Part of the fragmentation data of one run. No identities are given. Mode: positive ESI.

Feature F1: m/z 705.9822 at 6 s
644.0119 100
705.9758 27
602.0280 22
645.0135 11
84.9599 8
603.0369 6
685.9611 5
622.0267 5
582.0115 5

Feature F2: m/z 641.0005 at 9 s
602.0140 100

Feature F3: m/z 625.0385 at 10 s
622.0287 100
623.0318 19
540.0062 11
477.9892 4
558.0162 4
475.9936 3
393.9709 3
455.9883 2
413.9779 2
541.0076 2
415.9718 2
351.9601 1
331.9534 1

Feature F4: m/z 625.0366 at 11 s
622.0288 100
623.0317 19
540.0060 11
477.9899 4
558.0158 4
393.9704 2
475.9928 2
455.9872 2
413.9762 2
541.0088 2
415.9709 2
331.9558 1

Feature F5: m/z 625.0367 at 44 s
622.0289 100
623.0309 19
540.0058 11
477.9905 4
558.0180 4
475.9934 2
393.9716 2
455.9876 2
541.0101 2
415.9727 1
413.9780 1
331.9535 1

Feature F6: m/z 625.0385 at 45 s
622.0291 100
623.0317 18
540.0064 11
477.9894 4
558.0155 4
393.9714 3
475.9932 2
455.9874 2
541.0102 2
415.9727 2
413.9777 1
331.9557 1

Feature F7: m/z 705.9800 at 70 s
644.0103 100
705.9838 41
645.0190 19
602.0276 18
582.0182 7
603.0306 7

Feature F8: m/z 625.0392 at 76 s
622.0287 100
623.0312 19
540.0068 11
477.9897 4
558.0165 3
393.9707 3
455.9867 2
475.9933 2
541.0082 2
331.9532 2
415.9738 2
413.9773 1

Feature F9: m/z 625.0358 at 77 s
622.0291 100
623.0315 19
540.0065 12
477.9900 5
558.0159 4
475.9953 3
393.9714 3
455.9882 2
413.9773 2
541.0086 2
415.9731 2
331.9539 2
351.9622 1

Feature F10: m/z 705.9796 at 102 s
644.0104 100
705.9816 37
602.0229 24
645.0173 14
84.9602 8
685.9748 6

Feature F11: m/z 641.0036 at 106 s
602.0179 100
290.4748 40

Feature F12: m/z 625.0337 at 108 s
622.0286 100
623.0317 18
540.0059 12
477.9896 4
558.0173 4
475.9935 3
393.9710 2
455.9888 2
541.0090 2
331.9554 1
413.9777 1
415.9729 1
351.9593 1

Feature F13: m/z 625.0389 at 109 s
622.0290 100
623.0322 18
540.0060 11
477.9894 4
558.0180 3
393.9712 2
475.9940 2
455.9889 2
413.9777 2
541.0076 2
331.9546 1
415.9744 1
351.9625 1

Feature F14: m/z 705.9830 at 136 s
644.0099 100
705.9817 53
602.0229 22
645.0135 16
685.9831 14
622.0186 7
582.0184 5

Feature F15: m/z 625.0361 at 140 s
622.0285 100
623.0320 18
540.0063 12
477.9897 5
558.0159 4
393.9711 3
475.9943 2
455.9880 2
415.9742 2
541.0085 2
413.9780 1
351.9613 1
331.9531 1

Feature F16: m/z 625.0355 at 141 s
622.0287 100
623.0319 19
540.0065 13
477.9896 5
558.0157 4
475.9933 3
393.9723 3
455.9868 2
541.0092 2
331.9547 2
413.9774 2
415.9724 1
351.9595 1

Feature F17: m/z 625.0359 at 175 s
622.0290 100
623.0319 19
540.0059 12
477.9891 5
558.0175 4
475.9936 3
455.9877 2
393.9708 2
541.0101 2
413.9765 2
415.9725 1
331.9540 1

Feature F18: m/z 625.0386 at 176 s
622.0286 100
623.0316 19
540.0057 12
477.9885 4
558.0164 4
393.9717 2
475.9940 2
455.9877 2
541.0067 2
415.9725 2
413.9756 1
331.9537 1
351.9605 1

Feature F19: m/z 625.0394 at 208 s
622.0292 100
623.0317 17
540.0068 11
477.9897 4
558.0167 3
475.9929 2
393.9713 2
455.9891 2
415.9742 1
541.0106 1
413.9756 1
331.9536 1

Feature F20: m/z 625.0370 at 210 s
622.0287 100
623.0316 17
540.0064 11
477.9891 4
558.0181 4
475.9949 3
393.9703 2
455.9873 2
541.0103 2
413.9764 1
415.9726 1
331.9529 1
351.9601 1

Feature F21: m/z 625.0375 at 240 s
622.0288 100
623.0316 19
540.0064 12
477.9900 5
558.0170 3
475.9940 3
455.9886 3
393.9709 2
413.9779 2
541.0079 2
415.9723 1
331.9535 1

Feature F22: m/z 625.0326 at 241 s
622.0285 100
623.0317 18
540.0059 12
477.9903 4
558.0154 4
393.9722 3
475.9934 2
455.9876 2
415.9720 2
413.9784 1
541.0106 1
331.9549 1

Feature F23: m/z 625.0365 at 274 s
622.0289 100
623.0317 19
540.0057 12
477.9887 4
558.0162 4
455.9875 2
393.9716 2
475.9956 2
541.0085 2
413.9774 2
415.9726 1
331.9537 1

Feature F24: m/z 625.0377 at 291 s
622.0287 100
623.0314 19
540.0053 11
477.9903 4
558.0177 3
475.9943 3
393.9720 2
455.9886 2
541.0073 2
413.9774 2
415.9735 2
331.9544 1
351.9594 1

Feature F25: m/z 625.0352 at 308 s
622.0287 100
623.0320 18
540.0060 11
477.9890 4
558.0159 4
475.9945 2
393.9719 2
455.9889 2
413.9773 2
541.0096 2
331.9533 1
415.9750 1

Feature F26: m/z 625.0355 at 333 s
622.0291 100
623.0322 18
540.0066 11
477.9895 4
558.0172 4
393.9702 2
475.9938 2
455.9886 2
415.9738 2
413.9785 2
541.0106 2
331.9539 1

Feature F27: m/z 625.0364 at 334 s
622.0288 100
623.0310 19
540.0063 12
477.9896 4
558.0167 3
475.9935 2
393.9721 2
455.9878 2
415.9732 2
413.9767 2
541.0088 1
331.9535 1

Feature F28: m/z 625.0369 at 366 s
622.0287 100
623.0314 19
540.0063 11
477.9890 4
558.0172 4
475.9930 3
455.9872 2
393.9705 2
413.9782 2
541.0082 2
415.9726 1
331.9539 1

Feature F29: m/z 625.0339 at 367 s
622.0288 100
623.0314 17
540.0060 11
477.9901 4
558.0168 4
475.9926 2
393.9712 2
455.9874 2
413.9777 2
541.0104 2
415.9734 1
331.9545 1
351.9605 1

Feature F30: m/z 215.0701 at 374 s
184.1124 100
212.1072 82
213.1102 14
185.1167 9
84.9964 8
103.0069 6
156.0819 5
196.1118 4
168.0819 3
190.0478 3
169.0901 2
141.0688 2
167.0672 2
97.9913 2
115.0518 2
130.0641 2
134.9252 2
98.9848 1

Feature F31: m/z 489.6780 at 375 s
342.1173 100
333.1125 56
328.1019 54
268.0974 44
314.0864 27
319.0971 23
305.0818 11
343.1201 11
388.1074 8
334.1107 8
269.1011 8
489.6771 7
316.0862 6
329.1042 5
370.0965 4
298.0754 4
280.0658 3
315.0894 3

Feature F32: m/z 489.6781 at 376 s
342.1171 100
328.1021 62
268.0975 59
333.1128 50
314.0861 39
319.0974 22
388.1058 14
305.0811 11
334.1028 11
316.0857 11
269.1017 9
343.1202 8
489.6789 7
298.0750 7
370.0977 7
280.0651 6
329.1032 5
315.0872 4

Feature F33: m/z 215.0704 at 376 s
212.1072 100
184.1121 95
84.9611 14
162.0918 13
185.1137 10
84.9971 10
213.1126 9
156.0822 9
168.0772 8
131.9312 6
190.0871 6

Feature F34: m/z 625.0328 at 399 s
622.0291 100
623.0316 18
540.0062 11
477.9919 4
558.0173 4
393.9720 3
475.9937 2
455.9873 2
415.9726 2
413.9784 2
541.0092 2
331.9534 1
289.9453 1
351.9599 1

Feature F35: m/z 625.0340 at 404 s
622.0286 100
623.0313 18
540.0060 11
477.9893 4
558.0173 4
393.9710 2
475.9939 2
455.9883 2
413.9769 2
415.9720 2
541.0085 2
351.9600 1

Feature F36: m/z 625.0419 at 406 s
622.0286 100
623.0309 19
540.0047 11
477.9884 4
558.0162 3
475.9941 3
393.9703 2
413.9776 2
455.9872 2
541.0079 2
415.9723 1
331.9540 1

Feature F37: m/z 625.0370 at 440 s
622.0289 100
623.0320 19
540.0059 11
477.9892 5
558.0163 3
393.9702 2
475.9954 2
455.9864 2
541.0102 2
415.9743 2
413.9792 1
331.9540 1

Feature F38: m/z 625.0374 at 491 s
622.0290 100
623.0319 18
540.0061 10
477.9904 4
558.0192 4
393.9723 2
455.9868 2
475.9922 2
413.9780 2
415.9711 1
331.9551 1
541.0076 1
351.9612 1

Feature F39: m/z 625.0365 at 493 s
622.0291 100
623.0316 17
540.0067 13
477.9895 5
558.0173 4
393.9708 3
455.9886 2
475.9921 2
541.0101 2
413.9762 2
415.9719 2
331.9533 1

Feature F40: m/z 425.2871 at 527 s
425.2872 100
425.2378 4

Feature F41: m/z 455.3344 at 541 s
455.3335 100
184.8883 4

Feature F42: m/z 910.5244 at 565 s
305.9808 100
910.5217 47
306.9770 14
307.9867 8
283.0208 7
810.6116 7
908.5182 6
286.9910 6
184.0723 6
641.5138 5

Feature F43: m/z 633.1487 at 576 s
633.1505 100
357.0684 9
355.0718 5
356.0714 4
358.0666 3
285.0077 3
299.0606 3
223.0626 3
373.0966 3
225.0613 3
286.0116 3
361.0242 2
372.1026 2
301.0592 2
224.0637 1
431.0852 1
267.9993 1
287.0096 1

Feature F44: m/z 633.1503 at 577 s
633.1497 100
357.0671 12
356.0694 6
355.0736 5
285.0090 5
223.0650 5
358.0705 3
287.0074 3
361.0262 3
300.0642 3
267.0018 3
225.0561 2
301.0567 2
268.9934 2
299.0603 2
226.0427 2
373.1003 2
283.0485 2

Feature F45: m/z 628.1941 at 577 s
355.0686 100
285.0093 44
356.0703 40
223.0641 39
299.0617 35
359.0299 24
266.9991 20
281.0519 20
225.0436 19
357.0659 18
371.0999 16
224.0649 15
341.0165 14
149.0453 12
300.0658 12
282.0506 10
360.0299 10
286.0108 9

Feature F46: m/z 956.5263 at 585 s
184.0739 100
788.6167 37
305.9772 18
810.6051 16
789.6183 13
910.5222 12
185.0787 8
627.5377 7
812.6058 6
811.6041 6
186.0789 6
953.6891 6
911.5692 5
751.5201 5

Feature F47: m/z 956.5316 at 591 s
184.0727 100
810.5969 21
788.6125 19
305.9800 15
789.6254 13
910.5246 11
790.6241 9
911.5234 8
811.5950 7
413.2556 6
284.8146 6
812.5999 5
146.9813 5

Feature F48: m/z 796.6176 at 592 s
184.0738 100
195.0012 18
796.6207 11
737.5464 11
738.5493 9
794.6163 7
591.5710 7
146.9822 6
612.5573 6
735.5128 4
185.1245 4
342.7732 4
413.2748 4
739.5749 4

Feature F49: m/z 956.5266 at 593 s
184.0731 100
788.6188 29
810.5986 13
305.9820 11
185.0741 11
789.6174 9
811.6000 8
284.8113 8
751.5253 6
812.6093 6
910.5275 4

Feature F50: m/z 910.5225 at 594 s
305.9808 100
910.5200 34
306.9807 16
283.0194 7
303.9870 7
307.9869 5
104.1049 4
908.5053 3
284.0083 3

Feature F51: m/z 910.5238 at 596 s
305.9809 100
910.5197 33
306.9819 18
303.9879 6
283.0172 5
307.9797 5
104.1060 4
146.9827 2
342.7752 2
286.9930 2
606.5621 2
184.0714 2

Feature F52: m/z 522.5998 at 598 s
522.5975 100
184.8892 10
80.9473 7
184.0760 6
481.2880 5

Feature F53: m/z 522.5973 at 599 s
522.5970 100
184.0758 7
158.9615 6
184.8888 5
519.3732 5

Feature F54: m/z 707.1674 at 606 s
707.1689 100
357.0701 7
355.0685 4
356.0727 4
223.0660 3
281.0521 2
431.0887 2
361.0263 2
300.0639 2
301.0640 2
299.0644 2
184.0740 2
225.0535 2
373.1014 2
287.0094 2
371.0974 2
285.0110 2
360.0276 2

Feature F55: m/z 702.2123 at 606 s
355.0701 100
223.0638 46
359.0279 36
299.0632 36
356.0690 36
371.1011 31
341.0171 23
285.0100 23
281.0532 20
357.0653 19
429.0905 19
360.0305 16
225.0420 10
184.0730 10
372.0978 9
266.9994 9
167.0542 8
431.0870 8

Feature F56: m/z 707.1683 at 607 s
707.1678 100
357.0677 7
355.0721 5
301.0589 4
356.0716 4
285.0098 4
184.0746 3
299.0619 3
361.0253 3
223.0639 3
358.0666 3
287.0103 3
300.0601 3
224.0659 2
225.0475 2
73.0473 2
286.0109 2
362.0308 2

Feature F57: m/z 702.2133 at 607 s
355.0705 100
223.0628 41
299.0622 38
359.0276 34
356.0694 26
429.0849 24
371.1046 20
285.0096 20
341.0179 20
357.0685 20
360.0283 16
225.0449 14
281.0533 12
300.0640 12
224.0656 11
266.9989 10
372.0967 10
297.0815 10

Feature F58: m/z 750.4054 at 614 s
709.3844 100
184.0743 60
711.3825 52
710.3798 52
712.3865 22
713.3882 10
284.8142 9
190.9019 8
748.6160 6
441.2970 6
579.5287 5
695.3536 5

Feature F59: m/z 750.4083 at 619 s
709.3815 100
711.3764 52
710.3837 42
184.0733 22
712.3849 19
713.3928 5
441.2901 2
578.5282 2
310.3136 2

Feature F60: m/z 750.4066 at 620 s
709.3802 100
711.3808 66
710.3824 53
712.3824 25
184.0744 15
284.8134 4
713.3774 4
695.3556 3
190.9007 3
693.3512 3
750.4170 3
184.8920 2
748.6057 2
710.2960 2

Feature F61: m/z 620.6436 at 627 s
540.0062 100
477.9903 38
558.0145 32
475.9935 24
393.9707 21
455.9875 18
413.9778 13
415.9734 12
541.0078 11
331.9526 10
351.9604 8
289.9438 6
457.9828 5
125.9923 4
353.9571 4
333.9473 4
478.9875 4
269.9360 4

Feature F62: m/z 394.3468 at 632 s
394.3473 100
134.0949 11
184.0742 6
322.2543 5
323.2647 4

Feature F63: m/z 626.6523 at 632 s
623.0323 100
624.0339 71
541.0078 14
625.0341 11
559.0251 7
542.0120 7
622.0306 6
478.9904 5
540.0058 5
190.9021 5
394.9694 5
290.9272 4
415.9694 4
477.0019 4
413.9756 4
477.9971 3
560.0200 3
457.9879 3

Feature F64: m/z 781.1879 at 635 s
781.1879 100
357.0671 14
355.0695 14
356.0717 10
299.0609 6
223.0639 6
184.0732 5
300.0646 5
149.0442 5
373.0952 4
359.0306 4
361.0255 4
301.0599 4
358.0660 4
360.0301 4
225.0429 3
371.0993 3
282.0529 3

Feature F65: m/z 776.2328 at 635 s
355.0703 100
184.0732 98
371.1017 37
359.0284 34
356.0692 32
299.0619 30
223.0632 27
281.0517 26
429.0921 24
285.0101 23
341.0198 17
297.0824 16
357.0672 14
372.1018 13
445.1206 11
431.0860 10
149.0454 9
342.0202 9

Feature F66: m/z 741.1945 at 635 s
299.0613 100
281.0515 52
359.0294 51
149.0445 47
415.0366 43
341.0199 37
239.0959 27
300.0636 23
167.0548 23
355.0685 20
147.0656 20
344.9735 18
221.0841 17
225.0435 16
326.9659 15
301.0592 14
416.0385 14
282.0519 14

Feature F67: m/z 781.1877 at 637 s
781.1862 100
184.0727 26
355.0703 16
357.0662 10
361.0275 9
356.0704 8
373.0981 7
299.0624 6
431.0804 6
285.0120 6
358.0681 5
185.0759 5
287.0044 4
301.0599 4
371.1022 4
372.1057 4
282.0561 4
430.0869 4

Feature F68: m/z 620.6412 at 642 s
540.0063 100
477.9899 35
558.0170 33
393.9709 21
475.9932 20
455.9864 15
413.9755 13
541.0085 12
415.9729 12
331.9544 11
351.9618 8
457.9823 6
289.9433 5
353.9564 4
478.9878 4
559.0179 4
269.9361 4
395.9661 4

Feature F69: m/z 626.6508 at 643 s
623.0320 100
624.0317 79
541.0092 18
625.0345 12
559.0200 8
478.9909 6
622.0323 5
542.0118 5
540.0045 5
560.0191 4
477.9973 4
476.9968 4
351.9596 3
374.9721 3
290.9286 2
558.0185 2
332.9597 2
333.9516 2

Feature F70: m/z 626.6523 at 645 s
623.0314 100
624.0340 79
541.0088 16
625.0345 11
542.0139 8
477.9933 7
559.0192 6
477.0025 5
622.0282 5
478.9930 4
393.9741 4
539.9927 4
274.9341 4
413.9831 3
456.9862 3
331.9552 3
560.0222 3
479.9901 3

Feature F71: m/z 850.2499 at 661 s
355.0698 100
371.1018 46
356.0711 35
429.0887 32
359.0281 22
223.0634 22
299.0625 21
357.0667 17
372.1016 16
281.0514 14
285.0076 14
341.0188 13
430.0887 11
297.0825 11
445.1192 10
360.0293 10
300.0636 9
446.1188 7

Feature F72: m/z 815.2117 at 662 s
355.0695 100
299.0602 51
239.0943 37
356.0713 35
281.0513 30
221.0851 27
149.0442 23
285.0083 21
359.0280 20
357.0661 19
225.0422 19
415.0377 16
300.0615 13
167.0565 11
341.0160 10
184.0734 10
344.9736 9
282.0522 8

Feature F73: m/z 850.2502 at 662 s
355.0698 100
371.1010 32
356.0722 29
299.0630 25
359.0297 25
429.0888 22
223.0634 20
357.0681 16
285.0094 16
281.0518 13
341.0181 10
360.0277 10
445.1224 10
297.0827 9
372.1011 8
430.0872 8
267.0006 7
225.0440 7

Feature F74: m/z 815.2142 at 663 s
355.0696 100
299.0608 46
239.0965 37
359.0284 35
285.0086 31
356.0722 29
281.0501 27
167.0572 18
415.0367 18
221.0825 17
267.0022 17
149.0448 17
300.0608 17
341.0203 16
184.0738 12
147.0675 12
225.0420 11
357.0673 9

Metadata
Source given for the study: food metagenome
Acquired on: maXis
Preparation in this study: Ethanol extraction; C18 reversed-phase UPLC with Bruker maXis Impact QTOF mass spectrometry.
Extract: ethanol
Material: food
Method: C18 RP-UPLC, Bruker maXis Impact QTOF
Study: ONR - Human Diet - QTOF
Tags: food
Accession: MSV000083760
